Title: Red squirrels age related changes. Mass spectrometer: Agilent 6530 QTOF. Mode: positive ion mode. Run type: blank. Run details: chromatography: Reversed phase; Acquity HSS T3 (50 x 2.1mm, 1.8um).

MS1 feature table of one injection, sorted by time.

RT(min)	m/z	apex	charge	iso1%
22.57	433.311	3.1e3	-	-
22.58	557.381	1.7e4	-	-
22.58	305.245	8.5e3	-	-
22.58	575.395	8.5e3	1	46
22.58	479.353	7.9e3	-	-
22.58	223.169	7.5e3	-	-
22.58	449.347	5.3e3	-	-
22.58	562.398	4.9e3	-	-
22.58	615.454	3.6e3	-	-
22.58	467.371	1.8e4	1	32
22.58	528.345	1.5e4	-	-
22.58	529.346	1.1e4	1	36
22.58	668.405	4.5e3	1	58
22.59	420.775	8.5e3	-	-
22.60	938.646	1.0e4	1	56
22.60	419.317	4.8e3	1	32
22.61	441.303	9.0e3	-	-
22.61	331.225	8.0e3	-	-
22.61	543.845	7.0e3	-	-
22.61	998.707	7.0e3	-	-
22.61	964.661	5.1e3	1	73
22.61	984.689	4.7e3	1	66
22.62	337.272	2.0e4	1	25
22.62	399.309	1.4e4	-	-
22.62	408.775	1.4e4	2	49
22.62	537.401	1.2e4	-	-
22.62	558.367	1.1e4	-	-
22.62	560.398	9.7e3	-	-
22.62	297.276	7.1e3	-	-
22.62	336.175	6.4e3	-	-
22.62	614.346	4.8e3	-	-
22.62	816.536	4.3e3	1	54
22.62	604.321	4.1e3	-	-
22.62	359.256	3.9e3	-	-
22.62	395.316	3.3e3	-	-
22.63	475.343	2.1e4	1	32
22.63	354.174	1.9e4	1	23
22.63	311.154	1.5e4	-	-
22.63	494.367	1.2e4	1	50
22.63	334.206	1.2e4	-	-
22.63	672.421	1.1e4	1	43
22.63	255.231	9.9e3	-	-
22.63	417.298	8.8e3	1	35
22.63	335.253	7.6e3	-	-
22.63	678.443	7.2e3	1	57
22.63	350.176	7.1e3	-	-
22.63	700.422	6.1e3	1	51
22.63	313.149	5.5e3	-	-
22.63	429.306	5.2e3	-	-
22.63	339.186	5.1e3	-	-
22.63	309.238	4.8e3	-	-
22.63	309.152	4.1e3	-	-
22.63	716.441	3.8e3	1	52
22.63	277.213	3.7e3	-	-
22.63	517.382	1.5e4	-	-
22.63	488.354	1.2e4	-	-
22.63	610.576	9.2e3	1	46
22.63	481.351	9.1e3	-	-
22.63	521.388	6.0e3	-	-
22.63	520.354	5.7e3	-	-
22.63	299.256	3.9e3	-	-
22.63	682.412	3.6e3	1	66
22.63	684.426	3.4e3	-	-
22.63	569.361	3.2e3	-	-
22.64	619.440	2.0e4	1	38
22.64	663.464	1.9e4	-	-
22.64	273.666	1.4e4	2	34
22.64	751.517	1.0e4	1	46
22.64	413.306	9.1e3	-	-
22.64	570.446	6.0e3	-	-
22.64	708.491	6.0e3	-	-
22.64	614.471	5.1e3	-	-
22.64	839.568	4.9e3	-	-
22.64	634.460	4.7e3	-	-
22.64	730.451	4.6e3	-	-
22.64	658.504	4.5e3	-	-
22.64	662.429	4.2e3	-	-
22.64	732.457	3.9e3	-	-
22.64	400.776	3.8e3	-	-
22.64	903.732	3.8e3	1	73
22.64	692.443	3.2e3	1	64
22.64	796.536	3.2e3	-	-
22.64	451.356	3.1e3	-	-
22.64	684.420	3.1e3	-	-
22.64	996.715	3.0e3	-	-
22.65	540.498	1.6e4	-	-
22.65	633.469	1.1e4	-	-
22.65	563.424	9.8e3	-	-
22.65	703.560	9.3e3	-	-
22.65	664.456	9.3e3	-	-
22.65	638.406	8.2e3	1	44
22.65	631.452	7.1e3	-	-
22.65	795.545	6.8e3	-	-
22.65	501.365	6.5e3	-	-
22.65	879.736	6.3e3	1	64
22.65	321.242	6.1e3	-	-
22.65	660.408	6.0e3	-	-
22.65	635.478	5.9e3	-	-
22.65	671.572	5.8e3	-	-
22.65	369.350	5.7e3	-	-
22.65	522.597	5.5e3	1	47
22.65	629.439	5.3e3	-	-
22.65	877.723	5.2e3	-	-
22.65	453.345	4.8e3	-	-
22.65	909.712	4.8e3	1	71
22.65	579.414	4.7e3	-	-
22.65	732.465	4.5e3	-	-
22.65	613.441	4.3e3	-	-
22.65	313.273	3.8e3	-	-
22.65	735.572	3.6e3	-	-
22.65	421.334	3.6e3	-	-
22.65	637.594	3.5e3	-	-
22.65	585.401	3.3e3	-	-
22.65	499.345	3.1e3	-	-
22.66	463.341	1.3e4	-	-
22.66	145.954	1.1e4	-	-
22.66	99.969	8.5e3	-	-
22.66	140.995	8.5e3	-	-
22.66	676.439	7.2e3	1	43
22.66	551.369	4.8e3	-	-
22.66	287.237	3.8e3	-	-
22.66	127.959	3.1e3	-	-
22.67	550.381	5.3e3	-	-
22.67	662.604	3.9e3	-	-
22.67	101.965	3.8e3	-	-
22.68	311.163	1.5e4	-	-
22.68	535.851	3.4e3	-	-
22.68	290.650	1.9e4	-	-
22.68	808.032	1.2e4	1	40
22.68	808.544	1.2e4	1	28
22.68	291.648	8.5e3	2	32
22.68	551.336	7.4e3	-	-
22.68	289.650	5.4e3	-	-
22.68	548.831	4.5e3	-	-
22.68	626.301	3.8e3	-	-
22.69	814.011	1.3e4	2	84
22.70	813.010	4.7e3	2	72
22.71	291.151	6.4e3	-	-
22.71	312.161	6.3e3	-	-
22.71	311.665	4.9e3	-	-
22.71	784.002	3.5e3	-	-
22.71	551.836	3.4e3	-	-
22.72	622.410	9.1e3	-	-
22.72	522.830	4.2e3	-	-
22.72	544.849	3.3e3	-	-
22.73	445.783	1.3e4	-	-
22.73	619.296	9.0e3	1	41
22.73	638.608	7.8e3	1	46
22.73	399.325	4.5e3	-	-
22.73	361.169	1.8e4	-	-
22.73	433.782	1.4e4	2	55
22.73	367.196	7.9e3	-	-
22.73	385.168	6.7e3	-	-
22.73	346.275	3.9e3	-	-
22.74	343.195	1.2e4	-	-
22.74	421.782	1.2e4	-	-
22.74	335.255	7.9e3	-	-
22.74	287.236	7.7e3	-	-
22.74	604.318	6.2e3	-	-
22.74	986.698	4.9e3	-	-
22.74	664.620	4.7e3	-	-
22.74	409.330	4.7e3	-	-
22.75	461.344	1.8e4	-	-
22.75	530.367	1.6e4	-	-
22.75	830.549	1.2e4	1	50
22.75	357.300	1.1e4	-	-
22.75	623.429	1.1e4	-	-
22.75	385.276	1.0e4	-	-
22.75	363.293	9.2e3	-	-
22.75	339.287	7.4e3	-	-
22.75	730.457	7.0e3	1	54
22.75	842.549	6.6e3	1	59
22.75	808.561	6.1e3	-	-
22.75	872.563	5.9e3	-	-
22.75	675.470	4.7e3	-	-
22.75	551.627	4.2e3	-	-
22.75	694.458	4.0e3	-	-
22.75	748.466	3.8e3	-	-
22.75	862.550	3.4e3	-	-
22.76	443.316	1.9e4	1	29
22.76	581.436	1.7e4	1	41
22.76	309.241	1.5e4	-	-
22.76	828.534	1.4e4	-	-
22.76	501.368	1.2e4	-	-
22.76	369.350	1.2e4	-	-
22.76	718.461	1.2e4	-	-
22.76	263.237	1.2e4	-	-
22.76	475.349	1.1e4	-	-
22.76	520.379	1.1e4	-	-
22.76	550.617	1.0e4	-	-
22.76	449.357	1.0e4	1	35
22.76	710.444	9.3e3	-	-
22.76	285.223	8.2e3	-	-
22.76	648.435	7.9e3	-	-
22.76	857.569	7.4e3	-	-
22.76	688.442	7.3e3	-	-
22.76	716.454	7.0e3	-	-
22.76	462.353	6.8e3	-	-
22.76	746.466	6.7e3	-	-
22.76	421.333	6.7e3	-	-
